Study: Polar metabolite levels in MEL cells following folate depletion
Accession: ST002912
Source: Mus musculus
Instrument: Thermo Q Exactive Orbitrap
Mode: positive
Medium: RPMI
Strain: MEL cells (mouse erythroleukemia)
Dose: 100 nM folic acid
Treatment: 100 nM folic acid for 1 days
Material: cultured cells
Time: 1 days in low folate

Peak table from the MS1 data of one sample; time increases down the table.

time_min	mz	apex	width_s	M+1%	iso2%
9.54	339.344	9.7e4	9	-	-
9.54	396.113	9.3e4	7	-	-
9.54	387.069	8.7e4	7	-	-
9.54	347.039	7.3e4	7	-	-
9.54	418.065	7.2e4	5	-	-
9.54	268.102	5.8e4	5	-	-
9.54	256.175	5.5e4	5	-	-
9.56	335.102	1.7e5	14	-	-
9.56	405.143	1.2e5	11	-	-
9.58	133.065	6.4e5	11	-	-
9.58	492.113	6.4e5	15	-	-
9.58	190.071	5.1e5	14	-	-
9.58	167.154	3.2e5	36	-	-
9.58	133.102	2.7e5	11	-	-
9.58	115.039	2.5e5	14	-	-
9.58	373.048	2.3e5	17	-	-
9.58	133.069	2.2e5	11	-	-
9.58	276.040	2.0e5	14	-	-
9.58	172.116	1.7e5	11	-	-
9.58	412.137	1.5e5	11	-	-
9.58	285.069	1.5e5	8	-	-
9.58	285.031	1.4e5	9	-	-
9.58	419.188	1.3e5	9	-	-
9.58	134.045	1.3e5	11	-	-
9.58	297.039	1.1e5	9	-	-
9.58	413.038	1.1e5	7	-	-
9.58	284.079	1.0e5	16	-	-
9.58	450.105	8.3e4	11	-	-
9.58	360.150	8.2e4	14	-	-
9.58	460.132	8.0e4	7	-	-
9.58	279.686	7.3e4	7	-	-
9.58	297.108	7.0e4	5	-	-
9.58	267.097	5.9e4	7	-	-
9.62	195.069	7.6e5	18	-	-
9.62	255.016	6.8e5	19	-	-
9.62	85.028	4.3e5	25	-	-
9.62	435.020	3.7e5	15	-	-
9.62	266.087	3.3e5	15	-	-
9.62	377.038	3.1e5	19	-	-
9.62	263.087	2.6e5	12	-	-
9.62	464.054	1.6e5	14	-	-
9.62	292.972	1.6e5	14	-	-
9.62	369.085	1.4e5	16	-	-
9.62	330.996	1.1e5	23	-	-
9.62	374.041	1.1e5	16	-	-
9.62	456.061	8.5e4	7	-	-
9.64	430.064	2.0e5	16	-	-
9.66	76.020	4.5e5	16	-	-
9.66	482.107	4.2e5	11	-	-
9.66	668.140	3.7e5	9	-	-
9.66	368.049	3.1e5	12	47	-
9.66	326.108	2.8e5	10	-	-
9.66	406.114	2.2e5	29	-	-
9.66	307.083	2.0e5	6	-	-
9.66	288.092	2.0e5	8	-	-
9.66	216.993	1.5e5	14	-	-
9.66	391.193	1.3e5	11	-	-
9.66	467.548	1.3e5	7	87	-
9.66	333.175	1.3e5	7	-	-
9.66	128.107	1.3e5	11	-	-
9.66	491.112	8.2e4	9	-	-
9.67	291.640	3.8e5	9	-	-
9.69	77.022	4.9e5	14	-	-
9.69	291.064	4.6e5	7	-	-
9.69	384.114	3.8e5	10	-	-
9.69	416.067	3.6e5	21	-	-
9.69	180.087	3.2e5	9	-	-
9.69	245.059	2.9e5	9	-	-
9.69	290.080	2.8e5	7	-	-
9.69	519.178	2.5e5	7	-	-
9.69	142.032	2.3e5	9	-	-
9.69	546.203	2.1e5	14	-	-
9.69	391.181	1.8e5	11	-	-
9.73	281.062	6.1e5	18	15	5
9.73	506.092	4.8e5	7	26	-
9.73	308.240	3.5e5	6	-	-
9.73	250.093	3.1e5	12	-	-
9.73	308.130	2.6e5	11	-	-
9.73	370.004	2.3e5	9	-	-
9.73	433.204	1.4e5	7	-	-
9.75	522.070	3.3e5	11	-	-
9.75	508.110	2.6e5	18	20	-
9.75	333.076	1.7e5	14	-	-
9.75	507.113	5.6e4	18	-	-
9.77	110.057	7.8e5	16	-	-
9.77	538.071	2.1e5	7	-	-
9.77	309.128	1.5e5	9	-	-
9.77	523.146	1.5e5	9	-	-
9.77	292.141	1.3e5	16	-	-
9.81	148.107	7.9e5	16	-	-
9.81	382.074	2.8e5	7	-	-
9.81	393.290	2.6e5	7	-	-
9.81	494.160	2.5e5	7	-	-
9.81	420.071	1.9e5	7	-	-
9.81	420.318	1.6e5	145	-	-
9.82	362.039	4.2e5	15	6	-
9.82	382.087	2.9e5	9	-	-
9.82	493.091	9.2e4	11	-	-
9.82	545.105	8.6e4	14	-	-
9.82	398.052	8.6e4	18	-	-
9.82	477.114	6.2e4	9	-	-
9.82	421.110	5.6e4	11	-	-
9.84	399.129	7.6e5	9	-	-
9.84	395.161	5.8e5	11	-	-
9.84	264.047	5.2e5	17	-	-
9.84	386.112	2.8e5	7	-	-
9.84	500.148	2.7e5	9	-	-
9.84	286.591	2.6e5	7	-	-
9.84	522.093	2.5e5	9	-	-
9.84	433.331	1.8e5	7	-	-
9.86	294.580	8.2e4	11	-	-
9.86	536.165	5.7e4	68	-	-
9.86	265.079	5.5e4	27	-	-
9.88	550.205	7.8e5	9	-	-
9.88	298.039	7.1e5	25	-	-
9.88	131.034	6.8e5	14	-	-
9.88	333.060	5.4e5	9	7	-
9.88	353.096	3.6e5	10	-	-
9.88	516.126	2.9e5	9	-	-
9.88	369.073	2.4e5	7	-	-
9.88	420.331	2.4e5	7	-	-
9.88	297.043	2.3e5	7	-	-
9.90	378.123	8.0e4	11	-	-
9.90	405.095	5.5e4	14	-	-
9.92	446.068	7.8e5	16	22	-
9.92	317.082	6.1e5	11	25	-
9.92	136.062	5.6e5	53	-	-
9.92	263.049	4.5e5	19	-	-
9.92	297.588	3.1e5	9	-	-
9.92	119.090	2.9e5	535	-	-
9.92	346.061	2.7e5	16	-	-
9.92	348.050	2.0e5	7	-	-
9.92	490.224	1.7e5	7	-	-
9.96	560.078	4.2e5	14	-	-
9.96	148.071	3.3e5	9	-	-
9.96	89.107	3.2e5	21	-	-
9.96	227.034	3.0e5	9	-	-
9.96	399.250	2.6e5	190	35	-
9.96	480.113	2.2e5	11	-	-
9.96	405.197	2.1e5	9	8	-
9.96	445.072	1.8e5	16	-	-
9.96	529.112	1.8e5	7	-	-
9.96	266.115	1.7e5	11	-	-
9.96	286.068	1.5e5	7	-	-
9.96	263.002	1.5e5	17	-	-
9.96	379.097	1.3e5	7	-	-
9.98	353.120	1.4e5	59	-	-
9.99	345.105	3.5e5	11	6	-
9.99	184.045	3.3e5	7	-	-
9.99	326.070	1.5e5	15	-	-
9.99	284.032	1.3e5	13	-	-
9.99	279.686	1.3e5	11	-	-
9.99	390.072	1.2e5	7	-	-
9.99	283.059	1.2e5	7	-	-
9.99	364.135	1.1e5	7	-	-
9.99	308.579	1.1e5	7	-	-
9.99	482.057	1.1e5	7	-	-
9.99	376.017	1.0e5	7	-	-
9.99	349.117	9.9e4	7	-	-
9.99	424.363	9.9e4	7	-	-
9.99	403.062	9.7e4	9	-	-
9.99	490.176	9.1e4	16	-	-
9.99	535.121	8.5e4	18	-	-
9.99	378.072	8.3e4	9	-	-
10.03	265.111	7.9e5	39	-	-
10.03	104.071	5.4e5	134	-	-
10.03	336.140	5.1e5	13	7	-
10.03	351.041	4.7e5	13	7	-
10.03	115.123	4.6e5	32	-	-
10.03	162.076	2.3e5	16	-	-
10.03	331.076	2.3e5	11	-	-
10.03	285.119	2.0e5	18	-	-
10.03	129.018	1.6e5	14	-	-
10.03	178.043	1.6e5	16	-	-
10.03	375.040	1.4e5	11	-	-
10.03	404.069	1.1e5	9	-	-
10.03	313.090	8.6e4	7	-	-
10.03	282.221	8.3e4	7	-	-
10.03	394.353	8.0e4	7	-	-
10.03	325.074	7.3e4	5	-	-
10.03	402.062	6.6e4	9	-	-
10.03	319.090	6.2e4	7	-	-
10.03	299.042	5.7e4	11	-	-
10.05	358.122	2.5e5	9	4	-
10.05	374.096	8.4e4	9	-	-
10.07	88.039	6.6e5	14	-	-
10.07	378.150	4.1e5	11	-	-
10.07	346.046	3.9e5	16	16	-
10.07	256.013	3.1e5	15	-	-
10.07	74.024	3.1e5	11	-	-
10.07	280.102	3.1e5	14	4	-
10.07	174.040	2.9e5	37	-	-
10.07	365.105	2.2e5	9	-	-
10.07	221.003	1.8e5	21	-	-
10.07	252.108	1.4e5	15	-	-
10.07	366.024	1.1e5	7	-	-
10.07	262.139	9.7e4	7	-	-
10.07	441.138	9.2e4	7	-	-
10.07	415.042	9.1e4	9	-	-
10.07	306.075	8.4e4	7	-	-
